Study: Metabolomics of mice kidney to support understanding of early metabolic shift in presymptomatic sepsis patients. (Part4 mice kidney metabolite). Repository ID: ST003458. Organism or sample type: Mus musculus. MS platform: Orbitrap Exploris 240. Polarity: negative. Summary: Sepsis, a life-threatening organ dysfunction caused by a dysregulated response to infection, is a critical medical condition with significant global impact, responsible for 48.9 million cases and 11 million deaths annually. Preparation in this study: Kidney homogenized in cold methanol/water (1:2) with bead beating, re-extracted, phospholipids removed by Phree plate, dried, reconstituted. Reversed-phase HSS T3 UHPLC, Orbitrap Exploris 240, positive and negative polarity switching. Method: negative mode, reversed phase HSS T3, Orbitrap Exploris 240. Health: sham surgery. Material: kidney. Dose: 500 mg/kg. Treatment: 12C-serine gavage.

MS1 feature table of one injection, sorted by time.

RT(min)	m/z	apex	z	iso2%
5.93	183.848	2.1e5	-	-
5.93	229.874	2.0e5	-	-
5.93	172.991	1.5e5	-	-
5.93	497.237	1.3e5	-	-
5.93	762.414	7.3e4	2	-
5.93	358.198	7.0e4	-	-
5.93	257.913	7.0e4	-	-
5.93	238.875	6.0e4	-	-
5.94	354.021	3.0e5	-	-
5.94	136.910	2.6e5	-	-
5.94	253.119	1.8e5	-	-
5.94	356.017	1.7e5	-	-
5.94	215.997	1.4e5	-	-
5.94	366.046	1.2e5	-	-
5.94	238.858	1.0e5	-	-
5.94	345.178	9.6e4	-	-
5.94	533.346	8.0e4	-	-
5.96	218.997	1.4e5	-	-
5.96	372.944	1.2e5	-	-
5.96	311.107	1.1e5	-	-
5.96	826.935	1.1e5	2	-
5.96	355.028	9.0e4	-	-
5.96	393.001	8.5e4	-	-
5.96	329.081	8.5e4	-	-
5.96	374.941	5.8e4	-	-
5.96	297.143	5.1e4	-	-
5.96	319.052	5.0e4	-	-
5.96	286.177	4.9e4	-	-
5.97	678.278	1.8e5	-	-
5.97	248.079	1.1e5	-	-
5.97	294.084	1.0e5	-	-
5.97	422.193	8.0e4	-	-
5.97	382.972	7.9e4	-	-
5.97	359.183	6.0e4	-	-
5.97	362.072	4.8e4	-	-
5.98	241.119	1.1e5	-	-
5.98	358.047	9.1e4	1	-
5.98	281.112	8.9e4	-	-
5.98	373.123	8.5e4	-	-
5.98	313.049	8.2e4	-	-
5.98	707.840	7.8e4	2	-
5.99	330.204	1.2e5	1	-
5.99	231.992	4.5e4	-	-
6.00	494.226	7.0e4	-	-
6.00	974.001	6.7e4	-	-
6.00	186.077	5.2e4	-	-
6.01	947.508	6.1e4	-	-
6.01	359.107	4.5e4	-	-
6.02	239.903	1.5e5	-	-
6.02	323.074	1.2e5	-	-
6.02	130.087	9.9e4	-	-
6.02	119.908	8.2e4	-	-
6.02	227.997	8.1e4	-	-
6.02	344.031	7.7e4	-	-
6.02	414.186	6.9e4	-	-
6.03	300.193	1.7e5	-	-
6.05	408.077	3.3e5	-	-
6.05	371.230	2.0e5	-	-
6.05	227.140	1.9e5	1	-
6.05	319.984	1.4e5	-	-
6.05	264.957	8.2e4	-	-
6.05	309.955	7.8e4	-	-
6.05	254.928	7.5e4	-	-
6.05	274.986	6.6e4	-	-
6.05	315.168	5.7e4	-	-
6.06	224.056	1.2e5	-	-
6.06	319.097	1.2e5	-	-
6.06	817.433	1.1e5	1	-
6.06	407.144	9.6e4	-	-
6.06	438.073	8.8e4	-	-
6.06	449.252	7.6e4	-	-
6.06	258.992	6.3e4	-	-
6.06	318.167	5.3e4	-	-
6.06	321.985	5.2e4	-	-
6.06	373.173	5.2e4	-	-
6.07	584.758	2.3e5	2	-
6.07	557.185	1.9e5	-	-
6.07	339.992	9.7e4	-	-
6.07	350.020	8.3e4	-	-
6.07	414.141	6.9e4	-	-
6.07	428.044	6.8e4	-	-
6.07	473.186	5.7e4	-	-
6.07	375.968	5.6e4	-	-
6.07	422.192	4.9e4	-	-
6.08	212.002	3.2e5	-	-
6.08	171.012	1.3e5	-	-
6.09	334.144	2.2e5	-	-
6.09	193.877	9.5e4	-	-
6.09	423.037	7.6e4	-	-
6.09	302.136	7.3e4	-	-
6.09	413.008	6.4e4	-	-
6.09	378.038	5.5e4	-	-
6.09	448.137	5.4e4	-	-
6.10	302.172	2.5e5	-	-
6.10	247.028	1.1e5	-	-
6.10	445.053	9.2e4	-	-
6.10	375.171	8.0e4	-	-
6.10	487.252	7.3e4	-	-
6.10	387.189	6.9e4	-	-
6.10	318.149	5.7e4	-	-
6.11	354.020	3.1e5	-	-
6.11	204.030	2.5e5	1	-
6.11	356.017	2.0e5	-	-
6.11	357.250	1.3e5	-	-
6.11	548.207	7.8e4	-	-
6.11	444.196	7.0e4	-	-
6.11	377.027	5.3e4	-	-
6.11	505.231	5.3e4	-	-
6.11	442.066	4.5e4	-	-
6.12	674.343	1.3e5	2	-
6.12	385.993	1.1e5	-	-
6.12	329.183	9.7e4	-	-
6.12	599.316	8.2e4	-	-
6.12	315.117	8.1e4	-	-
6.12	320.162	7.7e4	-	-
6.13	406.050	2.7e5	-	-
6.13	288.157	2.4e5	1	-
6.13	346.162	2.1e5	-	-
6.13	396.021	2.0e5	-	-
6.13	408.177	1.9e5	-	-
6.13	156.067	1.7e5	-	-
6.13	215.002	1.3e5	-	-
6.13	375.121	7.7e4	-	-
6.13	614.352	7.6e4	-	-
6.13	398.018	6.6e4	-	-
6.13	394.198	6.0e4	-	-
6.15	274.120	1.7e5	-	-
6.15	291.018	1.3e5	-	-
6.15	116.035	8.3e4	-	-
6.15	717.332	8.0e4	-	-
6.15	414.186	7.1e4	-	-
6.15	245.114	5.2e4	-	-
6.15	638.824	4.9e4	-	-
6.15	286.177	4.9e4	-	-
6.16	348.005	3.2e5	-	-
6.16	459.319	2.6e5	-	-
6.16	349.013	2.4e5	-	-
6.16	485.225	2.1e5	1	-
6.16	300.193	1.6e5	-	-
6.16	329.081	1.0e5	-	-
6.16	319.052	9.9e4	-	-
6.16	343.148	9.7e4	-	-
6.16	338.984	9.4e4	-	-
6.16	271.070	9.1e4	-	-
6.16	355.028	8.5e4	-	-
6.16	337.976	8.0e4	-	-
6.16	297.143	7.8e4	-	-
6.16	558.236	6.9e4	-	-
6.16	350.172	6.6e4	-	-
6.16	394.010	6.4e4	-	-
6.16	506.944	5.7e4	-	-
6.16	471.208	5.1e4	-	-
6.16	417.000	4.9e4	-	-
6.16	370.084	4.6e4	-	-
6.16	431.287	4.5e4	-	-
6.17	642.322	2.1e5	-	-
6.17	385.257	1.9e5	-	-
6.17	145.051	1.3e5	-	-
6.17	318.167	1.3e5	-	-
6.17	366.215	1.3e5	-	-
6.17	552.782	1.2e5	-	-
6.17	357.025	7.8e4	-	-
6.17	402.149	6.5e4	-	-
6.17	372.214	5.7e4	-	-
6.17	324.133	4.9e4	-	-
6.18	509.213	2.2e5	1	-
6.18	587.230	1.1e5	-	-
6.18	148.044	5.1e4	-	-
6.18	315.927	4.6e4	-	-
6.19	370.002	3.0e5	-	-
6.19	359.974	2.2e5	-	-
6.19	361.971	1.3e5	-	-
6.19	117.056	1.2e5	-	-
6.19	371.999	8.9e4	-	-
6.19	303.096	7.4e4	-	-
6.19	536.233	7.0e4	-	-
6.19	441.211	6.2e4	-	-
6.19	142.051	6.1e4	-	-
6.19	519.243	6.0e4	-	-
6.19	619.309	5.7e4	-	-
6.19	360.981	5.5e4	-	-
6.20	364.036	2.7e5	-	-
6.20	354.007	2.7e5	1	26
6.20	275.023	2.1e5	-	-
6.20	379.112	2.0e5	-	-
6.20	319.984	2.0e5	-	-
6.20	389.984	1.5e5	-	-
6.20	254.928	1.5e5	-	-
6.20	274.986	1.3e5	-	-
6.20	309.955	1.2e5	-	-
6.20	224.042	1.1e5	-	-
6.20	335.034	9.1e4	-	-
6.20	840.506	8.7e4	-	-
6.20	391.981	7.9e4	-	-
6.20	256.926	7.6e4	-	-
6.20	220.065	7.4e4	-	-
6.20	325.005	6.5e4	-	-
6.20	333.107	6.3e4	-	-
6.20	197.043	5.6e4	-	-
6.20	269.984	5.4e4	-	-
6.20	214.033	5.3e4	-	-
6.20	218.952	4.7e4	-	-
6.20	338.149	4.6e4	-	-
6.21	501.218	1.7e5	1	-
6.21	470.226	1.5e5	1	-
6.21	423.202	1.4e5	-	-
6.21	259.130	1.0e5	-	-
6.21	156.067	9.6e4	-	-
6.21	389.223	9.4e4	-	-
6.21	188.035	8.5e4	-	-
6.21	316.151	7.5e4	-	-
6.21	272.162	7.3e4	-	-
6.21	306.004	6.8e4	-	-
6.21	691.816	6.7e4	2	-
6.21	450.220	6.7e4	-	-
6.21	392.183	6.0e4	-	-
6.21	733.387	6.0e4	-	-
6.21	360.177	5.1e4	-	-
6.21	371.230	5.1e4	-	-
6.21	277.935	4.8e4	-	-
6.22	308.099	1.8e5	-	-
6.22	388.173	1.2e5	-	-
6.22	619.752	6.7e4	2	-
6.23	827.500	1.1e5	-	-
6.23	207.837	9.6e4	-	-
6.23	422.091	5.4e4	-	-
6.23	373.209	5.1e4	-	-
6.25	242.997	2.3e5	-	-
6.25	302.172	1.9e5	-	-
6.25	406.050	1.8e5	-	-
6.25	330.167	1.5e5	-	-
6.25	396.021	1.5e5	-	-
6.25	254.115	1.4e5	-	-
6.25	349.136	1.4e5	-	-
6.25	385.993	1.0e5	-	-
6.25	416.165	7.1e4	-	-
6.25	375.120	6.8e4	-	-
6.25	436.134	5.2e4	-	-
6.26	322.141	1.5e5	-	-
6.26	312.193	1.1e5	-	-
6.26	315.096	1.1e5	-	-
6.26	392.031	9.8e4	-	-
6.26	347.033	9.5e4	-	-
6.26	364.151	8.5e4	-	-
6.26	460.191	7.8e4	-	-
6.26	275.104	7.5e4	-	-
6.26	444.196	7.2e4	-	-
6.26	382.175	6.0e4	-	-
6.26	387.989	5.1e4	-	-
6.26	366.180	4.6e4	-	-
6.27	605.258	1.7e5	1	-
6.27	429.235	1.1e5	-	-
6.27	760.392	8.6e4	-	-
6.28	753.474	1.3e5	-	-
6.28	266.995	8.3e4	-	-
6.28	432.106	6.5e4	-	-
6.28	258.992	5.6e4	-	-
6.28	515.236	4.6e4	-	-
6.29	500.309	1.3e5	-	-
6.29	599.227	1.3e5	-	-
6.29	138.907	8.5e4	-	-
6.30	273.146	2.2e5	-	-
6.30	311.943	1.3e5	-	-
6.30	301.914	9.2e4	-	-
6.30	314.172	9.2e4	-	-
6.30	372.214	7.3e4	-	-
6.30	369.178	6.8e4	-	-
6.30	358.198	4.8e4	-	-
6.30	303.913	4.6e4	-	-
6.31	487.162	3.2e5	-	-
6.31	407.193	2.1e5	-	-
6.31	733.847	2.0e5	2	-
6.31	388.245	1.9e5	-	-
6.31	692.293	1.8e5	-	-
6.31	477.134	1.8e5	-	-
6.31	303.005	1.1e5	-	-
6.31	74.025	1.1e5	-	-
6.31	300.193	9.8e4	-	-
6.31	778.927	7.4e4	-	-
6.31	258.007	7.4e4	-	-
6.31	403.220	6.7e4	-	-
6.31	247.978	5.4e4	-	-
6.31	359.113	5.3e4	-	-
6.31	292.976	4.8e4	-	-
6.32	343.148	3.2e5	-	-
6.32	366.215	3.2e5	-	-
6.32	742.393	3.1e5	-	-
6.32	220.065	3.1e5	-	-
6.32	329.081	2.9e5	-	-
6.32	297.143	2.6e5	-	-
6.32	319.052	2.4e5	-	-
6.32	328.073	2.2e5	-	-
6.32	357.251	1.5e5	-	-
6.32	331.081	1.5e5	-	-
6.32	372.083	1.4e5	-	-
6.32	263.023	1.2e5	-	-
6.32	318.044	1.2e5	-	-
6.32	442.066	1.1e5	-	-
6.32	370.084	1.1e5	-	-
6.32	345.125	1.0e5	-	-
6.32	387.055	1.0e5	-	-
6.32	365.130	9.2e4	-	-
6.32	397.068	8.8e4	-	-
6.32	377.027	8.3e4	-	-
6.32	475.011	8.2e4	-	-
6.32	362.054	7.6e4	-	-
6.32	265.133	7.0e4	-	-
6.32	321.049	6.9e4	-	-
6.32	185.166	5.9e4	-	-
6.32	415.220	5.6e4	-	-
6.32	314.134	5.6e4	-	-
6.32	378.035	5.6e4	-	-
6.32	465.056	5.6e4	-	-
6.32	358.014	5.3e4	-	-
6.32	432.037	5.1e4	-	-
6.32	333.076	5.1e4	-	-
6.32	498.341	4.9e4	-	-
6.33	293.151	3.2e5	1	-
6.33	378.204	1.2e5	-	-
6.33	252.088	8.2e4	-	-
6.33	748.867	7.5e4	-	-
6.33	438.073	5.7e4	-	-
6.33	465.199	4.9e4	-	-
6.35	652.840	2.5e5	2	-
6.35	121.029	1.3e5	-	-
6.35	444.196	1.2e5	-	-
6.35	366.180	9.1e4	-	-
6.35	419.194	7.3e4	-	-
6.35	385.257	6.8e4	-	-
6.35	769.414	5.5e4	-	-
6.36	165.019	2.7e5	1	-
6.36	290.115	2.1e5	-	-
6.36	676.324	1.9e5	2	-
6.36	724.880	1.4e5	2	-
6.36	137.024	1.2e5	-	-
6.36	380.183	8.4e4	-	-
6.36	910.465	7.7e4	1	-
6.36	947.999	6.2e4	2	-
6.36	289.934	4.6e4	-	-
6.37	779.377	2.4e5	2	-
6.37	819.429	2.0e5	2	-
6.37	260.150	1.8e5	-	-
6.37	242.013	6.2e4	-	-
6.37	505.192	5.6e4	-	-
6.37	427.174	5.4e4	-	-
6.37	472.278	4.9e4	-	-
6.38	317.126	2.1e5	-	-
6.38	327.135	1.7e5	-	-
6.38	408.062	1.4e5	-	-
6.38	398.034	1.1e5	-	-
6.38	260.104	9.0e4	-	-
6.38	485.223	7.8e4	-	-
6.38	969.465	7.1e4	-	-
6.38	501.182	6.5e4	-	-
6.38	259.130	5.1e4	-	-
6.38	750.866	5.0e4	-	-
6.38	388.005	4.8e4	-	-
6.39	447.224	1.5e5	-	-
6.39	331.141	1.5e5	-	-
6.39	948.954	1.4e5	2	-
6.39	401.204	1.3e5	-	-
6.39	561.217	1.3e5	-	-
6.39	478.181	1.0e5	-	-
6.39	778.385	5.0e4	-	-
6.39	195.030	4.5e4	-	-
6.41	391.116	1.6e5	-	-
6.41	274.120	1.3e5	-	-
6.41	358.198	7.0e4	-	-
6.41	344.219	7.0e4	-	-
6.41	336.170	4.6e4	-	-
6.42	304.130	2.3e5	-	-
6.42	647.326	9.7e4	-	-
6.42	275.023	5.9e4	-	-
6.42	334.177	5.7e4	-	-
6.42	592.303	5.6e4	-	-
6.42	541.372	5.0e4	-	-
6.42	699.406	4.8e4	-	-
6.42	414.186	4.6e4	-	-
6.44	322.973	1.7e5	-	-
6.44	115.040	1.4e5	-	-
6.44	358.950	1.0e5	-	-
6.44	355.000	9.0e4	-	-
6.44	312.945	8.1e4	-	-
6.44	306.979	7.8e4	-	-
6.44	85.066	6.2e4	-	-
6.45	134.061	3.3e5	-	-
6.45	213.964	1.9e5	-	-
6.45	201.058	1.8e5	-	-
6.45	118.993	1.7e5	-	-
6.45	460.191	1.7e5	-	-
6.45	277.976	1.6e5	-	-
6.45	246.038	1.5e5	-	-
6.45	267.947	1.4e5	-	-
6.45	303.924	1.4e5	-	-
6.45	438.073	1.1e5	-	-
6.45	314.026	1.1e5	-	-
6.45	305.920	9.2e4	-	-
6.45	360.178	9.1e4	-	-
6.45	263.028	8.8e4	-	-
6.45	407.143	8.6e4	-	-
